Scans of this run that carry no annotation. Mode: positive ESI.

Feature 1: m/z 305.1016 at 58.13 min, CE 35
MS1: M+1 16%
202.9889 = 1.000

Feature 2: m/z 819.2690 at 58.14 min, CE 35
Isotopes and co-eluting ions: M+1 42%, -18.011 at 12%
801.2936 = 1.000
519.2326 = 0.178
271.1504 = 0.142

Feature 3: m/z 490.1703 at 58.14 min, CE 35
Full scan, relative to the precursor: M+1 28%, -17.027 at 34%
480.7600 = 0.104
473.3178 = 1.000
463.0944 = 0.136
462.1711 = 0.095
458.3174 = 0.096
449.5305 = 0.090
407.7627 = 0.171
375.3922 = 0.104
272.3300 = 0.167
221.0311 = 0.104

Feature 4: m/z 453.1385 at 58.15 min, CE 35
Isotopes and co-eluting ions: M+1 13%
435.2968 = 0.388
417.1385 = 0.157
405.3258 = 0.130
393.2225 = 0.203
350.9150 = 0.182
309.0671 = 0.182
291.1302 = 0.444
255.1404 = 0.098
187.0601 = 0.113
147.0353 = 1.000

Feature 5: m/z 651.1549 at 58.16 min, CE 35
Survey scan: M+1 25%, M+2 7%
565.0888 = 0.048
519.0649 = 0.609
433.0811 = 0.047
271.0442 = 1.000

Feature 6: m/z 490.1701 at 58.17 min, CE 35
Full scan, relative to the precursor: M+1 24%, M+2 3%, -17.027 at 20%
474.8767 = 0.155
473.0622 = 1.000
471.9048 = 0.697
430.4160 = 0.174
429.1671 = 0.194
408.8406 = 0.229
358.2166 = 0.218
296.3440 = 0.248
271.1937 = 0.167
212.8777 = 0.186

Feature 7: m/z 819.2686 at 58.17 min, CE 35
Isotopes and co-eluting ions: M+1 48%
801.1434 = 1.000
787.2873 = 0.068
783.2013 = 0.045
519.1950 = 0.113
271.0761 = 0.097

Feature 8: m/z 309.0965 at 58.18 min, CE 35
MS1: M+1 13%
290.9852 = 0.453
281.1669 = 0.069
273.2401 = 0.070
262.8753 = 0.045
213.1015 = 0.235
207.0910 = 0.050
203.1444 = 0.084
175.0277 = 0.037
165.0271 = 0.071
147.0190 = 1.000

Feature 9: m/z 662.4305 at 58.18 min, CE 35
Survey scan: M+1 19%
645.1610 = 0.781
644.2710 = 0.450
635.7343 = 0.155
630.8991 = 0.156
618.2113 = 0.167
481.1215 = 1.000
455.3354 = 0.149
271.0420 = 0.152
255.1164 = 0.157
203.1208 = 0.156

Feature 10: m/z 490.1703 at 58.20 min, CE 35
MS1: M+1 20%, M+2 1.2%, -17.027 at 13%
473.2404 = 1.000
472.3117 = 0.187
471.5268 = 0.077
444.9452 = 0.052
416.4415 = 0.049
381.0202 = 0.065
366.9230 = 0.044
358.3103 = 0.064
283.1952 = 0.047
238.1550 = 0.078

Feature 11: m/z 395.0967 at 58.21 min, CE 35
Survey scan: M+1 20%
377.1144 = 0.166
291.1588 = 0.130
231.0593 = 0.060
165.0678 = 0.041
146.9204 = 1.000
118.8861 = 0.049

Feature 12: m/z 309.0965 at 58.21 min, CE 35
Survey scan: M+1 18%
291.1218 = 0.391
281.1597 = 0.042
273.1100 = 0.054
213.1444 = 0.233
207.0619 = 0.040
206.0347 = 0.055
203.0552 = 0.079
175.0351 = 0.061
164.9029 = 0.048
147.0742 = 1.000

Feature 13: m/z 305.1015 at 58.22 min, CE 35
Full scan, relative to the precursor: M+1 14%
203.9949 = 1.000
202.9966 = 0.664

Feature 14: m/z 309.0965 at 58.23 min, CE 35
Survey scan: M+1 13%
291.1853 = 0.399
290.1882 = 0.048
281.2184 = 0.041
273.1962 = 0.042
263.1063 = 0.054
213.0537 = 0.188
205.0469 = 0.036
203.0886 = 0.070
165.0089 = 0.040
146.9523 = 1.000

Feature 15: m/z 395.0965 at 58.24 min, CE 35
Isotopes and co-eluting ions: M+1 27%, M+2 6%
377.1632 = 0.175
291.1566 = 0.115
231.0118 = 0.070
165.0130 = 0.042
146.9692 = 1.000
118.9916 = 0.039

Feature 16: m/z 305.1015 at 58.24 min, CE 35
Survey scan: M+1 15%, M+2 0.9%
204.0254 = 1.000
202.9908 = 0.766

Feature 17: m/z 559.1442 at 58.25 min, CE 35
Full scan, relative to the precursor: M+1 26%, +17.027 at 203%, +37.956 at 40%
541.3079 = 1.000
540.5113 = 0.989
522.5650 = 0.414
519.4685 = 0.373
513.0610 = 0.843
478.2957 = 0.886
471.3862 = 0.434
468.5645 = 0.461
395.1904 = 0.498
388.7880 = 0.464

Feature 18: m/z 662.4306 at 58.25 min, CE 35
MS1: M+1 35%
645.0637 = 0.849
644.1923 = 0.312
630.3420 = 0.266
481.2005 = 1.000
480.4998 = 0.170
406.9939 = 0.196
358.9510 = 0.391
264.9825 = 0.310
255.1827 = 0.374
203.1775 = 0.203

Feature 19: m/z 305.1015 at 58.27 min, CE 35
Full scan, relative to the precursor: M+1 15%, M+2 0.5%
204.0124 = 0.769
203.0569 = 1.000

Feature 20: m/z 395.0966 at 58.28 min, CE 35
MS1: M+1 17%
377.2677 = 0.157
291.0654 = 0.123
231.0310 = 0.090
165.0045 = 0.037
146.9471 = 1.000
119.0037 = 0.058

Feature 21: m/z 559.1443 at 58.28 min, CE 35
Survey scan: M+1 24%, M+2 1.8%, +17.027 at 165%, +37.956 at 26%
541.2568 = 1.000
540.3477 = 0.558
523.1469 = 0.639
515.5174 = 0.503
500.4714 = 0.403
478.1936 = 0.688
477.2343 = 0.418
468.3914 = 0.623
395.0225 = 0.961
369.2679 = 0.396

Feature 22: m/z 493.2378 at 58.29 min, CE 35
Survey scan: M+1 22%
475.2302 = 1.000
457.3474 = 0.074
403.2673 = 0.084
385.1537 = 0.176
353.1188 = 0.124
311.1713 = 0.194
271.1141 = 0.309
221.1047 = 0.154
203.0042 = 0.087
148.9919 = 0.131

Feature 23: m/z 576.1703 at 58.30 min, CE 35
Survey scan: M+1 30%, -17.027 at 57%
565.3979 = 0.038
559.6115 = 0.035
558.7803 = 0.086
558.1236 = 0.117
557.1310 = 0.050
494.1824 = 0.084
454.5140 = 0.036
413.4228 = 0.243
395.1675 = 1.000
376.6951 = 0.031

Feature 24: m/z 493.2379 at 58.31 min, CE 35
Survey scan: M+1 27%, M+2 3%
475.2068 = 1.000
457.2322 = 0.095
387.2853 = 0.072
385.2083 = 0.151
353.2505 = 0.123
311.0422 = 0.184
271.0196 = 0.307
221.1253 = 0.139
203.0256 = 0.080
149.0869 = 0.128

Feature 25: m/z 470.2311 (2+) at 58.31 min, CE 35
776.2963 = 0.366
669.4106 = 0.077
544.0486 = 0.249
453.2311 = 0.098
451.9813 = 0.388
442.7763 = 0.131
441.3279 = 0.090
399.3746 = 0.090
388.7925 = 1.000
263.7120 = 0.224

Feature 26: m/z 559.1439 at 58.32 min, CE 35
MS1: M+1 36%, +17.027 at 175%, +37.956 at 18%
541.2891 = 1.000
515.3828 = 0.152
512.7123 = 0.147
504.9980 = 0.158
499.1699 = 0.304
495.0135 = 0.150
478.5163 = 0.335
477.6827 = 0.257
471.3356 = 0.170
357.1840 = 0.129

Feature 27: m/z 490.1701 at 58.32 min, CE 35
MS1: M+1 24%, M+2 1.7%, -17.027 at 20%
474.0590 = 0.157
473.1304 = 1.000
455.2618 = 0.379
399.2934 = 0.065
391.0806 = 0.080
373.3105 = 0.170
345.2141 = 0.086
301.1651 = 0.072
257.0655 = 0.135
253.1194 = 0.126

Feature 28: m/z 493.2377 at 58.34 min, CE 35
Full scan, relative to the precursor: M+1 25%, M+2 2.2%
475.3228 = 1.000
474.7143 = 0.280
457.2831 = 0.101
385.1610 = 0.225
377.2032 = 0.092
353.1325 = 0.159
311.1102 = 0.250
270.9774 = 0.362
221.0345 = 0.196
149.0587 = 0.150

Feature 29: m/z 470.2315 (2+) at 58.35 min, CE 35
776.4689 = 0.295
544.2984 = 0.234
461.1965 = 0.239
452.3401 = 0.603
442.8400 = 0.176
395.6869 = 0.158
388.8391 = 1.000
343.6822 = 0.160
313.2445 = 0.164
263.7825 = 0.133

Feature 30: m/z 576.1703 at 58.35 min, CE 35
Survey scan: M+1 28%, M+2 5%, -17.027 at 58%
558.4081 = 0.171
557.1967 = 0.123
532.5126 = 0.042
530.2125 = 0.050
516.6804 = 0.030
413.4147 = 0.177
395.1732 = 1.000
394.4471 = 0.155
309.1492 = 0.032
255.0738 = 0.047

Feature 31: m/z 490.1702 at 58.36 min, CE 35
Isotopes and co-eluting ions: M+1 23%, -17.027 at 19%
473.3401 = 1.000
472.7072 = 0.156
455.0631 = 0.385
429.2330 = 0.300
411.1097 = 0.122
401.2971 = 0.198
391.2364 = 0.181
373.3798 = 0.120
257.1055 = 0.248
148.9568 = 0.125

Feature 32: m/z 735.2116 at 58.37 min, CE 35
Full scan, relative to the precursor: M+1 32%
649.0505 = 0.074
519.0693 = 0.510
487.2817 = 0.041
475.1352 = 0.033
433.0694 = 0.043
271.0616 = 1.000

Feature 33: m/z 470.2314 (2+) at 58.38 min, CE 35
544.2549 = 0.313
460.8127 = 0.184
452.4405 = 0.253
451.6372 = 0.166
442.6065 = 0.114
426.6216 = 0.141
389.6627 = 0.147
388.7467 = 1.000
326.4656 = 0.146
263.9341 = 0.428

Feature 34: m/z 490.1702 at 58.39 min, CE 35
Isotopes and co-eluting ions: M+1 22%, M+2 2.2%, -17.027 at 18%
473.1450 = 1.000
472.4366 = 0.156
463.3474 = 0.092
455.3203 = 0.270
429.4097 = 0.106
391.2801 = 0.081
373.2643 = 0.082
257.0939 = 0.188
253.1472 = 0.080
148.9225 = 0.093

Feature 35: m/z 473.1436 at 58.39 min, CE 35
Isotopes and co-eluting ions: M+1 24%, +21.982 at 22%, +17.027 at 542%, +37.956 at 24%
455.1769 = 1.000
429.2635 = 0.319
425.1751 = 0.197
413.3134 = 0.254
399.1368 = 0.212
391.2618 = 0.210
387.1222 = 0.219
385.1519 = 0.309
341.0143 = 0.173
309.1657 = 0.297

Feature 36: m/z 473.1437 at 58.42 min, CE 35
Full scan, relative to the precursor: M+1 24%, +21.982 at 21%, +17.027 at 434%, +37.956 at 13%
454.9384 = 1.000
445.2441 = 0.161
437.7722 = 0.134
436.9496 = 0.256
429.3540 = 0.198
419.3907 = 0.188
415.1537 = 0.156
391.8676 = 0.189
293.3565 = 0.116
269.1741 = 0.174

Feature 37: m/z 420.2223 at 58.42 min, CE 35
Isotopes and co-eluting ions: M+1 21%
402.1912 = 0.152
375.1729 = 0.106
357.0713 = 0.103
319.1948 = 0.191
291.0561 = 0.081
284.1036 = 1.000
249.1554 = 0.353
230.9485 = 0.128
153.8612 = 0.107
137.0162 = 0.667

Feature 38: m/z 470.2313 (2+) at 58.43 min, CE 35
777.4754 = 1.000
545.2360 = 0.183
461.1751 = 0.172
453.0744 = 0.124
452.1789 = 0.269
442.1410 = 0.064
426.2294 = 0.062
389.2939 = 0.557
341.3995 = 0.069
264.1346 = 0.102

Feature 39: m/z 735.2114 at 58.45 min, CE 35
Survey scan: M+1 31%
719.2204 = 0.054
651.1318 = 0.095
650.2714 = 0.067
521.1320 = 0.479
520.2731 = 0.568
519.1402 = 0.219
489.2382 = 0.052
273.0589 = 0.351
272.0806 = 0.826
271.0718 = 1.000

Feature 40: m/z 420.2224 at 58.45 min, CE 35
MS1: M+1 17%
403.1875 = 0.144
402.1860 = 0.174
357.1151 = 0.087
319.0533 = 0.237
284.0853 = 1.000
248.9267 = 0.727
247.8944 = 0.063
230.8763 = 0.365
154.0053 = 0.079
137.0812 = 0.660

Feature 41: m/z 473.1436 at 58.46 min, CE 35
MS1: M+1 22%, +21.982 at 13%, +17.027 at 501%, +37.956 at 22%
455.1784 = 0.930
454.4825 = 1.000
445.2087 = 0.218
437.0543 = 0.215
429.3794 = 0.479
426.1475 = 0.179
415.1339 = 0.146
385.3282 = 0.190
271.1627 = 0.194
253.1481 = 0.143

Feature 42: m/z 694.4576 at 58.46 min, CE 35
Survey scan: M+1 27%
676.1054 = 0.768
572.1840 = 0.294
468.9702 = 0.636
424.9948 = 1.000
398.0935 = 0.317
381.1279 = 0.555
366.9891 = 0.735
353.8632 = 0.461
336.9884 = 0.788
278.9411 = 0.328

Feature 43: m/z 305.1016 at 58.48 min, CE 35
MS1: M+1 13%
202.9887 = 1.000

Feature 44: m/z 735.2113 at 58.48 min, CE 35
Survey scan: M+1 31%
719.2386 = 0.057
651.1301 = 0.087
650.1175 = 0.051
521.1536 = 0.486
520.1127 = 0.384
519.0920 = 0.180
435.0400 = 0.045
273.0909 = 0.327
272.0674 = 0.636
271.0404 = 1.000

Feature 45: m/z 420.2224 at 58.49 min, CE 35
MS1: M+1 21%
402.0576 = 0.171
393.2922 = 0.081
377.1678 = 0.047
319.0079 = 0.068
284.0664 = 1.000
248.7755 = 0.691
230.8872 = 0.195
212.9251 = 0.041
153.8158 = 0.076
137.1251 = 0.402

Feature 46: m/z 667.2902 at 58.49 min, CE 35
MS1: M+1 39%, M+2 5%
649.2070 = 0.051
635.2000 = 1.000
634.4954 = 0.098
631.3140 = 0.064
617.1644 = 0.151
599.3256 = 0.046
509.0702 = 0.200
495.1564 = 0.072
477.1942 = 0.068
451.1884 = 0.109

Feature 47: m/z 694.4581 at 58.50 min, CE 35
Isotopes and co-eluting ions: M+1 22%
676.3583 = 0.305
486.2474 = 0.246
468.8245 = 0.612
442.1473 = 0.210
424.9989 = 1.000
381.0622 = 0.500
336.9976 = 0.313
322.8588 = 0.277
293.1273 = 0.345
278.8893 = 0.296

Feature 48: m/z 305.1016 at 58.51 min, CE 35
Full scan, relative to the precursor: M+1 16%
203.0432 = 1.000

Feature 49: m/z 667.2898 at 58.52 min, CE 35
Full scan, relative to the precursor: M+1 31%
649.1724 = 0.043
635.1257 = 1.000
631.2004 = 0.081
617.1855 = 0.126
599.3268 = 0.040
591.1843 = 0.049
509.1797 = 0.162
494.9217 = 0.096
477.0825 = 0.070
451.2010 = 0.098

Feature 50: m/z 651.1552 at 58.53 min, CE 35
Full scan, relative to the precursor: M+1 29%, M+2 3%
566.1714 = 0.085
520.2018 = 0.957
519.2308 = 0.404
476.1204 = 0.059
434.1423 = 0.063
433.1816 = 0.035
404.1849 = 0.032
272.1231 = 0.954
270.9968 = 1.000

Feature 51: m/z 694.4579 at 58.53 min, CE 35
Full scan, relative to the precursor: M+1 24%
676.1365 = 0.515
645.3086 = 0.316
486.1942 = 0.315
469.0787 = 1.000
429.3080 = 0.547
424.9261 = 0.327
410.9736 = 0.385
381.1021 = 0.785
366.8575 = 0.615
322.9384 = 0.505

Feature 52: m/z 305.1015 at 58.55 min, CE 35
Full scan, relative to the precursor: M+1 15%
203.0386 = 1.000

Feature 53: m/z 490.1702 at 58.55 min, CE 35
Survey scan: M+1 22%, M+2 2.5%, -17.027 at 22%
473.1209 = 1.000
472.2567 = 0.275
471.2731 = 0.182
448.3290 = 0.123
415.1631 = 0.152
408.1026 = 0.126
366.7528 = 0.113
250.1726 = 0.102
199.0438 = 0.124
147.0296 = 0.133

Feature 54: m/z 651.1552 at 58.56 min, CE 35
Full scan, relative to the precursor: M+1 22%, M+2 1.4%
564.9999 = 0.058
519.1004 = 0.599
433.1015 = 0.043
271.0429 = 1.000

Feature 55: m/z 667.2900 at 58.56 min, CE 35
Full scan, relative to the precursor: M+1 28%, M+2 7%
649.2263 = 0.061
635.3681 = 1.000
634.7324 = 0.350
631.1126 = 0.090
617.2830 = 0.164
591.1607 = 0.059
509.1628 = 0.195
494.9656 = 0.129
477.1002 = 0.099
451.2473 = 0.146

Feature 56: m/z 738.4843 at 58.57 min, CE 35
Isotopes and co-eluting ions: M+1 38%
652.1299 = 0.152
522.0726 = 0.581
521.1241 = 0.358
520.2278 = 0.233
519.0968 = 0.142
381.2036 = 0.119
274.1447 = 0.282
273.0980 = 0.577
272.0799 = 1.000
271.1043 = 0.731

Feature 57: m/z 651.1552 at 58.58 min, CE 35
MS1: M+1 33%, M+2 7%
565.0833 = 0.047
519.0605 = 0.572
433.1000 = 0.057
271.0759 = 1.000

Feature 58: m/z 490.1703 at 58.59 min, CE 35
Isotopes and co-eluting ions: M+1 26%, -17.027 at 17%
473.4771 = 1.000
472.6987 = 0.637
446.3084 = 0.107
429.3837 = 0.111
408.7271 = 0.264
322.7826 = 0.109
313.9112 = 0.145
305.1603 = 0.140
296.1516 = 0.086
279.0251 = 0.089

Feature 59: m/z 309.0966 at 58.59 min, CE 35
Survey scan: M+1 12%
291.2084 = 0.669
273.1911 = 0.120
263.0752 = 0.094
251.1199 = 0.074
213.0449 = 0.453
205.0865 = 0.066
203.1788 = 0.169
197.0690 = 0.063
165.0807 = 0.077
146.9349 = 1.000

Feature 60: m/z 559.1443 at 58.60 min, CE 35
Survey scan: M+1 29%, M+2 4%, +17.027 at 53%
550.3307 = 0.161
542.4801 = 0.779
541.3418 = 1.000
537.1597 = 0.211
515.8627 = 0.181
478.1771 = 0.135
471.1821 = 0.160
395.9326 = 0.837
395.0302 = 0.282
230.9587 = 0.142

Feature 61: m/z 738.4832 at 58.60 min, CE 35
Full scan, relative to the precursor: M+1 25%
652.1283 = 0.109
522.1432 = 0.656
521.1359 = 0.510
520.1989 = 0.239
519.2075 = 0.145
424.9885 = 0.141
274.1326 = 0.268
273.1264 = 0.560
272.0529 = 1.000
271.0725 = 0.914

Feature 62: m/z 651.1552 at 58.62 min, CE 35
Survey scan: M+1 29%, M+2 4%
565.0917 = 0.060
519.0385 = 0.590
433.0527 = 0.044
271.0420 = 1.000

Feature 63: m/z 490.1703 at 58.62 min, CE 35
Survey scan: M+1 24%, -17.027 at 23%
473.0612 = 1.000
463.0796 = 0.052
447.0508 = 0.075
443.2835 = 0.040
420.9539 = 0.048
404.4285 = 0.042
395.7301 = 0.104
364.0544 = 0.057
308.9471 = 0.059
146.9143 = 0.045

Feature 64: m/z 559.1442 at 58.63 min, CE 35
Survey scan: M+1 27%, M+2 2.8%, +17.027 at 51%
551.0938 = 0.401
543.2608 = 0.342
542.3157 = 0.894
541.2700 = 1.000
499.1441 = 0.429
427.2520 = 0.388
411.1010 = 0.342
397.3901 = 0.281
395.7279 = 0.703
394.9735 = 0.268

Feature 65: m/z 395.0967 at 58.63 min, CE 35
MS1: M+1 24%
377.1910 = 0.146
291.1045 = 0.112
231.0315 = 0.099
164.9796 = 0.038
146.9048 = 1.000
119.0044 = 0.045

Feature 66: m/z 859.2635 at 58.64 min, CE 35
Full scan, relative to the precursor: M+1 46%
611.1614 = 0.072
519.1033 = 1.000
433.0072 = 0.093
271.0562 = 0.661

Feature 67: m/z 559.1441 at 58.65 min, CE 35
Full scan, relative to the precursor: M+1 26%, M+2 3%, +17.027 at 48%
541.1790 = 0.466
540.3420 = 0.145
522.6800 = 0.059
513.5181 = 0.064
478.5192 = 0.056
394.9157 = 1.000
394.0913 = 0.052
377.0375 = 0.130
358.9890 = 0.055
230.9853 = 0.169

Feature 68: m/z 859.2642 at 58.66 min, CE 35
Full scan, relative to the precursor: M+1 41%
611.2890 = 0.069
519.1219 = 1.000
433.0994 = 0.085
271.0634 = 0.646

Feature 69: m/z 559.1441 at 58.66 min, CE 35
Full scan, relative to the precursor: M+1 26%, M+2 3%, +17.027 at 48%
543.2488 = 0.382
542.3112 = 0.905
541.2690 = 0.917
515.4938 = 0.433
513.3212 = 0.341
407.2112 = 0.357
396.0070 = 0.652
394.9807 = 1.000
369.0067 = 0.316
259.1454 = 0.328

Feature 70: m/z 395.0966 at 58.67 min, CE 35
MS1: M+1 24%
377.2409 = 0.156
291.1486 = 0.112
230.9895 = 0.105
165.0771 = 0.035
146.9781 = 1.000
127.0559 = 0.032
118.9319 = 0.037

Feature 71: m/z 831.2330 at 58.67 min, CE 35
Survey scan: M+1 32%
301.1396 = 1.000
286.0606 = 0.078

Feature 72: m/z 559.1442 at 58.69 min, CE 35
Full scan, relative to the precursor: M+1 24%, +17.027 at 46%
549.1357 = 0.057
542.8984 = 0.061
541.1066 = 0.619
512.8965 = 0.051
485.1808 = 0.059
471.4848 = 0.042
407.0419 = 0.054
394.9439 = 1.000
376.7770 = 0.086
230.8572 = 0.271

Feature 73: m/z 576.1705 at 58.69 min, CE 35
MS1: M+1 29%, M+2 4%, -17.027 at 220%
558.5272 = 0.220
557.6295 = 0.113
541.1510 = 0.076
494.4007 = 0.040
476.3765 = 0.030
395.1946 = 1.000
394.4443 = 0.322
358.9375 = 0.047
297.3051 = 0.031
255.0953 = 0.059

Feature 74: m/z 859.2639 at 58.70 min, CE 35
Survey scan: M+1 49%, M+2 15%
611.1872 = 0.095
520.0172 = 0.039
519.0915 = 1.000
433.0394 = 0.090
271.0687 = 0.685

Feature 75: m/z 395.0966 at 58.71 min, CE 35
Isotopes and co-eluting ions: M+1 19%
377.2302 = 0.162
291.0384 = 0.115
231.0000 = 0.123
164.9701 = 0.036
147.0110 = 1.000
127.0121 = 0.034
119.0032 = 0.043

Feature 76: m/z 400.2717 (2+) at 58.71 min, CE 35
490.2961 = 0.461
446.3060 = 1.000
385.0895 = 0.488
381.0029 = 0.157
358.1242 = 0.621
341.1961 = 0.185
336.9205 = 0.120
314.1368 = 0.193
191.0461 = 0.121
146.9801 = 0.391

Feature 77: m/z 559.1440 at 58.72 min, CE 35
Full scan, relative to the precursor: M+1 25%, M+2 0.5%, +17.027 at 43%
541.2349 = 0.296
540.3810 = 0.073
515.3553 = 0.089
394.9810 = 1.000
377.0958 = 0.057
358.9542 = 0.075
291.0286 = 0.042
255.3008 = 0.044
230.8071 = 0.147
212.1762 = 0.041

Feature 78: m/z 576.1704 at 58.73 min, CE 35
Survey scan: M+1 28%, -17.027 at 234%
558.3539 = 0.175
557.3776 = 0.074
494.4925 = 0.146
395.0461 = 1.000
394.3716 = 0.086

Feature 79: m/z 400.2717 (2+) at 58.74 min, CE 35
534.3113 = 0.109
490.2787 = 0.517
446.2300 = 1.000
385.1479 = 0.511
383.2918 = 0.162
358.1916 = 0.525
341.3024 = 0.136
314.2440 = 0.153
297.2362 = 0.104
146.9595 = 0.345

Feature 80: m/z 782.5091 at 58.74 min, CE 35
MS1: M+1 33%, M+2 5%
469.0326 = 0.746
425.0945 = 1.000
398.1868 = 0.427
381.0613 = 0.698
367.0350 = 0.532
354.0933 = 0.840
322.9247 = 0.790
309.0016 = 0.572
279.1024 = 0.375
271.1613 = 0.365

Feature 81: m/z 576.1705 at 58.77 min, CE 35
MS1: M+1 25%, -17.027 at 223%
558.2578 = 0.113
557.3112 = 0.099
540.8391 = 0.064
501.1614 = 0.048
495.1987 = 0.047
494.3953 = 0.184
395.0128 = 1.000
359.0467 = 0.067
327.2251 = 0.052
255.1337 = 0.047

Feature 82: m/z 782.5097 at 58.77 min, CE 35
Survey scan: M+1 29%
513.2782 = 0.734
469.1653 = 0.541
429.1351 = 0.563
425.0966 = 1.000
380.8377 = 0.697
354.1698 = 0.590
337.0879 = 0.624
322.8404 = 0.840
279.0150 = 0.806
270.8570 = 0.842

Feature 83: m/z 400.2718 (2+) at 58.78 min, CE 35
490.3032 = 0.755
446.2332 = 1.000
385.3240 = 0.611
383.1391 = 0.168
358.2268 = 0.489
341.2598 = 0.158
314.1980 = 0.228
297.1785 = 0.164
190.9071 = 0.184
147.0346 = 0.401

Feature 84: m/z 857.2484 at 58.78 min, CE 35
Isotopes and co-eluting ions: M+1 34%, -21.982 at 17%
839.1445 = 0.098
609.1801 = 0.053
591.1068 = 0.034
519.1594 = 1.000
433.0635 = 0.068
313.1253 = 0.031
271.0883 = 0.580

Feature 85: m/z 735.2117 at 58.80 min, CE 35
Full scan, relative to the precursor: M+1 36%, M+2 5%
650.1010 = 0.041
649.0140 = 0.057
520.1009 = 0.231
519.0857 = 0.490
487.1821 = 0.049
272.2028 = 0.252
271.0398 = 1.000

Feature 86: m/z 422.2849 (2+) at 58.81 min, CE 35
534.3173 = 0.167
490.2527 = 0.612
446.2673 = 0.976
429.1290 = 0.119
402.2705 = 1.000
385.2232 = 0.120
358.1781 = 0.294
341.2314 = 0.117
190.8613 = 0.090
147.0267 = 0.309

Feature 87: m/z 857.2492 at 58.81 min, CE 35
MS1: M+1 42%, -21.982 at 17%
839.0638 = 0.086
609.1093 = 0.045
519.1801 = 1.000
433.1293 = 0.055
271.0449 = 0.537

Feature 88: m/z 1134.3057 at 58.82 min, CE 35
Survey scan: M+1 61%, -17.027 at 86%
1113.7119 = 1.000
999.2649 = 0.272
956.8853 = 0.653
928.2637 = 0.862
898.7300 = 0.797
836.4077 = 0.295
770.0564 = 0.332
752.4999 = 0.296
619.4818 = 0.501
598.1664 = 0.291

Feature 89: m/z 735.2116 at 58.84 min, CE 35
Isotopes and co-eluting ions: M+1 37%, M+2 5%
649.0287 = 0.064
519.0842 = 0.499
487.1987 = 0.049
475.1341 = 0.043
433.1625 = 0.050
271.0286 = 1.000

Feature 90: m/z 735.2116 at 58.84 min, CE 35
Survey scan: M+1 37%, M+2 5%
650.1066 = 0.062
649.1266 = 0.047
520.1180 = 0.338
519.1128 = 0.409
488.2616 = 0.040
487.2299 = 0.066
475.1558 = 0.033
433.0103 = 0.051
272.0449 = 0.374
271.0601 = 1.000

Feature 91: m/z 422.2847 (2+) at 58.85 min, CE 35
534.3038 = 0.278
490.3215 = 0.800
446.2698 = 1.000
429.1860 = 0.127
402.2918 = 0.988
385.1870 = 0.139
358.2518 = 0.408
341.2287 = 0.115
190.8080 = 0.090
146.9682 = 0.318

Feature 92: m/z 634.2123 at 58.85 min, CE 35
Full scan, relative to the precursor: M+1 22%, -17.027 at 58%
617.0936 = 0.171
616.3123 = 1.000
615.5616 = 0.317
552.9684 = 0.223
552.0486 = 0.304
474.2016 = 0.205
452.9621 = 0.475
452.0522 = 0.217
353.4014 = 0.148
289.1712 = 0.182

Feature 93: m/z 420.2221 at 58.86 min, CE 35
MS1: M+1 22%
402.2081 = 0.260
367.2538 = 0.125
360.2518 = 0.070
328.2664 = 0.055
283.9615 = 1.000
248.8329 = 0.457
248.0241 = 0.083
230.8615 = 0.181
154.0106 = 0.072
137.0915 = 0.561

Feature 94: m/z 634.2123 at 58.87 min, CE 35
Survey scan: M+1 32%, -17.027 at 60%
617.4323 = 0.072
616.2828 = 1.000
590.3270 = 0.172
587.9349 = 0.076
564.1682 = 0.071
553.2407 = 0.106
552.4282 = 0.495
487.7448 = 0.159
452.7875 = 0.158
419.2726 = 0.073

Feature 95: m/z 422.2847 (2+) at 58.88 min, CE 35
534.2845 = 0.311
490.3405 = 0.788
446.1991 = 1.000
429.1533 = 0.123
402.2650 = 0.810
385.1901 = 0.133
358.2507 = 0.281
341.1469 = 0.120
314.1316 = 0.105
147.0180 = 0.264

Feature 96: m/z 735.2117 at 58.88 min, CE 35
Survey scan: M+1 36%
718.2750 = 0.032
650.1476 = 0.105
520.1817 = 0.448
519.1009 = 0.444
501.7852 = 0.034
488.2882 = 0.039
487.2249 = 0.037
272.1013 = 0.585
271.0567 = 1.000

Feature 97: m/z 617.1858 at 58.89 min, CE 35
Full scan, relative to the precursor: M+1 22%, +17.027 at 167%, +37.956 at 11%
599.2219 = 1.000
585.0298 = 0.052
573.3655 = 0.113
555.4377 = 0.055
519.8425 = 0.078
517.2440 = 0.073
483.4409 = 0.044
454.9878 = 0.083
422.0416 = 0.061
405.1779 = 0.077

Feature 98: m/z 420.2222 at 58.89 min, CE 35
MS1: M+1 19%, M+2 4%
403.1419 = 0.117
402.2696 = 0.186
401.4074 = 0.079
385.1050 = 0.106
359.8195 = 0.072
284.1194 = 1.000
280.3362 = 0.087
248.9421 = 0.361
230.9516 = 0.170
137.0434 = 0.506

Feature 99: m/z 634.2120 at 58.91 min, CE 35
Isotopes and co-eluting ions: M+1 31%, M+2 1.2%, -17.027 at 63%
616.2847 = 0.531
615.3194 = 0.125
597.0753 = 0.066
580.9394 = 0.054
553.4969 = 0.260
552.6545 = 1.000
452.7639 = 0.237
428.2265 = 0.061
416.8181 = 0.094
371.2482 = 0.061

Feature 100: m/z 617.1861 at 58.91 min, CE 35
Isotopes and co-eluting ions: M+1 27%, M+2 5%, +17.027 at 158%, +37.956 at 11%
599.1586 = 1.000
589.3276 = 0.206
581.1757 = 0.443
573.3139 = 0.323
485.0616 = 0.133
455.5013 = 0.129
444.2999 = 0.222
328.7540 = 0.182
291.2156 = 0.185
284.9844 = 0.146

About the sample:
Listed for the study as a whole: Petroselinum crispum, blank sample
Acquired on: LTQ-FT (Thermo Fisher Scientific)
Run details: organism: Petroselinum crispum; treatment: greenhouse grown, 15N labeled; cultivar: Paramount; tissue: shoot
Dataset: LC-MS analysis of parsley
